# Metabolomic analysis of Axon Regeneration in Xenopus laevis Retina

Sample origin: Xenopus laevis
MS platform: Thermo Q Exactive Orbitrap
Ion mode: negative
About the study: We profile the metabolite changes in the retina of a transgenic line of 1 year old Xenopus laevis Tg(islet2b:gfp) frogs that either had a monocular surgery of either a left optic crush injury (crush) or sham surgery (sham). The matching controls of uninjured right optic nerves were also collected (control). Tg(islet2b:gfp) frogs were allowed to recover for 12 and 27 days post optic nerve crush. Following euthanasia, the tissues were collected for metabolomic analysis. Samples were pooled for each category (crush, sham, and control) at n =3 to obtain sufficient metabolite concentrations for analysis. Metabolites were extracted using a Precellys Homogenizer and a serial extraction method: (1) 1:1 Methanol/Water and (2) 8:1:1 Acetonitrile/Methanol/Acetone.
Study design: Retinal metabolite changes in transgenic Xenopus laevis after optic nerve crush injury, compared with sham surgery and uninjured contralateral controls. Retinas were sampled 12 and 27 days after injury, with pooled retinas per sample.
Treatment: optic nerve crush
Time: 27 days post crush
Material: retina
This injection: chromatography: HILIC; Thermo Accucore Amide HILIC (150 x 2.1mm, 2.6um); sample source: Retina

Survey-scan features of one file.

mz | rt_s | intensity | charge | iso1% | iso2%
300.0966 | 78 | 1.1e4 | - | - | -
231.0707 | 78 | 1.1e4 | - | - | -
278.7772 | 78 | 1.1e4 | - | - | -
136.9088 | 78 | 1.0e4 | - | - | -
146.9074 | 78 | 1.0e4 | - | - | -
186.8635 | 78 | 9.8e3 | - | - | -
110.9745 | 78 | 9.5e3 | - | - | -
248.8025 | 78 | 9.4e3 | - | - | -
214.1345 | 78 | 9.4e3 | - | - | -
231.9314 | 78 | 9.0e3 | - | - | -
249.8080 | 78 | 9.0e3 | - | - | -
214.8739 | 78 | 8.6e3 | - | - | -
326.8300 | 78 | 8.3e3 | - | - | -
126.8799 | 78 | 8.0e3 | - | - | -
264.9346 | 78 | 7.9e3 | - | - | -
102.9556 | 78 | 7.6e3 | - | - | -
200.1188 | 78 | 7.6e3 | - | - | -
267.8132 | 78 | 7.4e3 | - | - | -
267.8744 | 78 | 7.0e3 | - | - | -
196.8924 | 78 | 6.9e3 | - | - | -
325.1843 | 78 | 6.9e3 | - | - | -
196.9464 | 78 | 6.8e3 | - | - | -
167.9003 | 78 | 6.8e3 | - | - | -
138.0045 | 78 | 6.5e3 | - | - | -
201.8212 | 78 | 6.5e3 | - | - | -
249.0992 | 78 | 6.4e3 | - | - | -
240.8551 | 78 | 6.2e3 | - | - | -
314.1124 | 78 | 6.1e3 | - | - | -
243.8203 | 78 | 5.5e3 | - | - | -
259.8162 | 78 | 5.3e3 | - | - | -
179.8768 | 78 | 5.0e3 | - | - | -
316.8010 | 78 | 4.9e3 | - | - | -
233.8734 | 78 | 4.7e3 | - | - | -
161.8643 | 78 | 4.7e3 | - | - | -
169.8731 | 78 | 4.6e3 | - | - | -
225.8971 | 78 | 4.5e3 | - | - | -
188.8575 | 78 | 4.5e3 | - | - | -
257.9192 | 78 | 4.4e3 | - | - | -
170.8831 | 78 | 4.4e3 | - | - | -
173.0842 | 78 | 4.2e3 | - | - | -
194.9237 | 78 | 4.2e3 | - | - | -
307.9609 | 78 | 4.1e3 | - | - | -
498.7840 | 78 | 4.0e3 | - | - | -
233.8900 | 78 | 3.9e3 | - | - | -
452.9231 | 78 | 3.8e3 | - | - | -
138.9058 | 78 | 3.8e3 | - | - | -
287.0781 | 78 | 3.4e3 | - | - | -
117.0182 | 78 | 3.4e3 | - | - | -
231.8103 | 78 | 3.4e3 | - | - | -
259.7655 | 78 | 3.3e3 | - | - | -
195.8940 | 78 | 3.2e3 | - | - | -
171.8702 | 78 | 3.1e3 | - | - | -
182.8843 | 78 | 3.0e3 | - | - | -
104.9526 | 78 | 2.9e3 | - | - | -
110.9326 | 78 | 2.7e3 | - | - | -
161.8833 | 78 | 2.7e3 | - | - | -
191.8545 | 81 | 5.6e4 | - | - | -
193.8149 | 81 | 2.6e4 | - | - | -
195.9053 | 81 | 1.3e4 | - | - | -
226.9781 | 81 | 1.1e4 | - | - | -
247.8919 | 81 | 5.0e3 | - | - | -
269.8115 | 84 | 4.5e3 | - | - | -
213.9161 | 86 | 1.9e4 | - | - | -
135.0037 | 86 | 7.4e3 | - | - | -
241.8919 | 86 | 6.3e3 | - | - | -
235.8905 | 86 | 3.1e3 | - | - | -
188.8940 | 87 | 1.6e4 | - | - | -
112.9871 | 88 | 5.6e3 | - | - | -
87.7182 | 88 | 2.9e3 | - | - | -
218.0931 | 90 | 5.0e4 | 1 | 12 | -
249.8487 | 90 | 4.7e4 | - | - | -
185.8650 | 90 | 4.7e4 | - | - | -
205.8392 | 90 | 4.6e4 | - | - | -
207.8363 | 90 | 4.5e4 | - | - | -
421.2268 | 90 | 4.4e4 | 1 | 20 | -
136.8609 | 90 | 4.2e4 | - | - | -
186.0013 | 90 | 4.2e4 | - | - | -
197.8892 | 90 | 4.2e4 | - | - | -
193.8150 | 90 | 3.5e4 | - | - | -
226.8236 | 90 | 3.5e4 | - | - | -
213.8827 | 90 | 3.4e4 | - | - | -
195.9054 | 90 | 3.4e4 | - | - | -
68.9944 | 90 | 3.3e4 | - | - | -
164.8353 | 90 | 3.2e4 | - | - | -
180.8989 | 90 | 3.2e4 | - | - | -
168.8862 | 90 | 3.0e4 | - | - | -
251.8458 | 90 | 3.0e4 | - | - | -
222.8110 | 90 | 2.9e4 | - | - | -
188.8940 | 90 | 2.8e4 | - | - | -
189.9309 | 90 | 2.7e4 | - | - | -
159.8778 | 90 | 2.6e4 | - | - | -
146.9376 | 90 | 2.4e4 | - | - | -
141.8671 | 90 | 2.2e4 | - | - | -
255.7706 | 90 | 1.8e4 | - | - | -
161.8748 | 90 | 1.8e4 | - | - | -
292.8964 | 90 | 1.7e4 | - | - | -
122.8929 | 90 | 1.7e4 | - | - | -
253.7726 | 90 | 1.7e4 | - | - | -
142.8956 | 90 | 1.6e4 | - | - | -
199.8863 | 90 | 1.5e4 | - | - | -
